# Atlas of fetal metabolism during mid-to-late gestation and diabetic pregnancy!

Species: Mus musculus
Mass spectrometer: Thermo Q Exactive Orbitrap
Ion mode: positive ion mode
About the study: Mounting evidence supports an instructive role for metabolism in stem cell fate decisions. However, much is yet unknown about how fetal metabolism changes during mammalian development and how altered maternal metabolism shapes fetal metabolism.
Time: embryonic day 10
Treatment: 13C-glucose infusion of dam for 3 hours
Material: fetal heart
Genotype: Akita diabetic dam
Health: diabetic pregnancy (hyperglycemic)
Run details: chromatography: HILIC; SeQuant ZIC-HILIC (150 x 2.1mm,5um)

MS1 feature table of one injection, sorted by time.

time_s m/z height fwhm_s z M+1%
280 118.069 1.1e5 13 - -
280 132.109 7.4e4 32 - -
280 85.028 7.4e4 22 - -
280 186.161 5.8e4 19 - -
280 261.088 5.7e4 25 - -
280 145.050 3.8e4 35 - -
280 253.130 3.8e4 54 - -
280 342.170 3.7e4 35 - -
280 450.192 2.5e4 73 - -
280 352.198 1.9e4 19 - -
283 343.190 2.8e5 51 1 16
283 370.234 1.4e5 44 1 21
283 204.105 7.6e4 35 - -
283 204.139 6.4e4 28 - -
283 212.065 5.4e4 22 - -
283 212.131 5.3e4 29 - -
283 317.171 4.1e4 41 - -
283 197.165 3.3e4 41 - -
283 618.392 3.2e4 38 - -
283 102.067 3.1e4 22 - -
283 311.172 2.9e4 28 - -
283 152.071 2.6e4 38 - -
283 74.061 2.5e4 123 - -
283 100.076 2.2e4 73 - -
283 314.137 2.2e4 29 - -
286 130.050 3.1e5 38 1 10
286 132.144 2.3e5 22 - -
286 133.134 2.0e5 25 - -
286 261.181 1.8e5 32 1 13
286 118.051 1.3e5 16 - -
286 118.077 1.3e5 16 - -
286 190.083 9.8e4 25 - -
286 204.095 9.4e4 22 - -
286 350.193 8.8e4 25 - -
286 193.095 8.6e4 83 - -
286 241.080 8.1e4 35 - -
286 259.104 7.7e4 32 - -
286 204.145 7.0e4 35 - -
286 204.137 6.8e4 38 - -
286 277.176 6.5e4 25 - -
286 132.094 6.0e4 29 - -
286 132.091 5.9e4 32 - -
286 112.088 5.5e4 417 - -
286 204.101 5.5e4 28 - -
286 397.209 5.2e4 64 - -
286 226.119 5.1e4 76 - -
286 222.108 5.1e4 28 - -
286 514.313 4.8e4 32 - -
286 198.088 4.8e4 32 - -
286 252.181 4.4e4 35 - -
286 210.080 4.2e4 51 - -
286 248.255 3.3e4 32 - -
286 322.161 3.2e4 25 - -
286 263.197 2.5e4 22 - -
286 401.248 2.3e4 28 - -
286 118.111 2.3e4 25 - -
286 289.119 2.0e4 22 - -
289 174.077 2.5e5 38 1 13
289 119.084 2.4e5 16 1 9
289 118.096 2.4e5 25 1 7
289 118.093 1.7e5 28 - -
289 137.060 1.6e5 35 - -
289 118.080 1.5e5 35 - -
289 321.203 1.1e5 25 - -
289 204.159 8.6e4 22 - -
289 132.113 8.1e4 28 - -
289 209.069 4.7e4 70 - -
289 127.062 3.9e4 32 - -
289 161.093 3.5e4 76 - -
289 275.160 2.6e4 35 - -
289 186.124 2.6e4 95 - -
289 389.136 2.1e4 22 - -
289 415.212 1.9e4 45 - -
289 359.218 1.7e4 16 - -
293 535.245 2.9e5 35 1 27
293 127.073 6.4e4 28 - -
293 312.112 5.5e4 48 - -
293 449.207 5.4e4 44 - -
293 155.045 4.5e4 51 - -
293 248.106 4.4e4 35 - -
293 280.239 3.4e4 25 - -
293 173.081 3.2e4 35 - -
293 165.087 3.0e4 28 - -
293 179.064 2.9e4 177 - -
293 233.114 2.8e4 32 - -
293 320.182 2.8e4 22 - -
293 261.095 2.2e4 22 - -
293 302.208 2.2e4 35 - -
293 186.149 2.1e4 32 - -
293 176.140 1.8e4 19 - -
293 298.097 1.7e4 22 - -
296 118.104 2.8e5 31 - -
296 118.094 1.4e5 38 1 11
296 128.071 1.3e5 38 - -
296 262.129 1.1e5 32 1 19
296 367.154 1.0e5 38 - -
296 150.052 1.0e5 19 - -
296 235.166 8.2e4 25 - -
296 514.270 6.6e4 28 - -
296 155.071 5.4e4 31 - -
296 216.087 4.5e4 35 - -
296 111.045 4.4e4 38 - -
296 107.967 4.1e4 28 - -
296 172.041 3.2e4 13 - -
296 330.203 3.2e4 86 - -
296 141.066 2.9e4 25 - -
296 307.044 2.8e4 16 - -
296 177.087 2.4e4 22 - -
296 249.147 2.3e4 25 - -
296 267.109 2.1e4 25 - -
296 109.065 1.8e4 31 - -
299 119.084 2.3e5 22 1 9
299 118.078 2.3e5 25 - -
299 150.052 8.8e4 16 - -
299 154.087 8.4e4 35 - -
299 125.071 5.1e4 294 - -
299 151.056 5.0e4 32 - -
299 557.226 4.6e4 28 - -
299 150.083 4.2e4 28 - -
299 286.160 4.2e4 28 - -
299 293.171 4.0e4 35 - -
299 184.064 3.7e4 28 - -
299 328.206 3.6e4 25 - -
299 325.144 3.6e4 44 - -
299 445.166 3.6e4 111 - -
299 174.149 3.4e4 35 - -
299 248.047 3.4e4 28 - -
299 159.077 3.3e4 60 - -
299 150.072 3.1e4 19 - -
299 248.125 2.9e4 16 - -
299 349.197 2.0e4 28 - -
302 118.069 2.8e5 25 - -
302 269.089 1.9e5 35 1 16
302 104.054 1.8e5 25 - -
302 164.092 1.7e5 54 - -
302 151.058 9.3e4 25 - -
302 134.123 7.9e4 22 - -
302 134.136 7.9e4 32 - -
302 251.197 6.4e4 19 - -
302 134.098 5.7e4 32 - -
302 291.070 4.8e4 32 - -
302 319.055 4.4e4 31 - -
302 283.150 3.7e4 25 - -
302 495.189 3.5e4 31 - -
302 272.126 3.2e4 28 - -
302 134.129 3.1e4 19 - -
302 228.064 2.4e4 19 - -
302 191.103 2.2e4 25 - -
302 517.233 1.8e4 25 - -
305 189.087 2.3e5 32 1 11
305 141.030 2.1e5 32 - -
305 361.147 1.7e5 32 1 19
305 187.108 1.7e5 28 - -
305 227.080 1.6e5 16 - -
305 491.218 1.5e5 41 - -
305 176.129 1.3e5 35 - -
305 150.038 1.3e5 28 - -
305 154.073 1.2e5 32 - -
305 140.035 1.1e5 38 - -
305 473.207 1.1e5 38 - -
305 150.053 9.3e4 22 - -
305 150.107 9.2e4 32 - -
305 162.113 7.9e4 38 - -
305 243.054 7.5e4 16 - -
305 501.202 5.2e4 35 - -
305 473.179 3.7e4 19 - -
305 478.186 3.5e4 41 - -
305 220.155 3.1e4 35 - -
305 133.071 2.5e4 25 - -
305 248.113 2.2e4 66 - -
305 236.113 2.1e4 66 - -
305 515.273 2.1e4 19 - -
305 173.093 2.1e4 16 - -
305 170.043 2.0e4 19 - -
308 118.083 2.8e5 9 - -
308 116.108 2.7e5 28 - -
308 134.076 1.2e5 25 - -
308 134.134 1.1e5 25 - -
308 146.060 9.3e4 25 - -
308 150.054 9.1e4 12 - -
308 150.077 9.1e4 16 - -
308 409.188 8.0e4 13 - -
308 98.097 5.5e4 28 - -
308 319.116 5.2e4 35 - -
308 135.115 4.6e4 32 - -
308 144.081 4.6e4 28 - -
308 134.139 4.0e4 22 - -
308 187.181 3.0e4 19 - -
308 184.061 2.8e4 66 - -
308 240.085 2.3e4 16 - -
308 225.197 2.1e4 66 - -
308 336.176 1.7e4 16 - -
312 416.186 1.5e5 28 1 21
312 134.113 9.3e4 28 - -
312 420.198 2.5e4 51 - -
315 212.127 1.1e5 32 - -
315 218.103 9.9e4 35 - -
315 119.017 9.7e4 25 - -
315 136.043 8.5e4 25 - -
315 245.017 8.1e4 50 - -
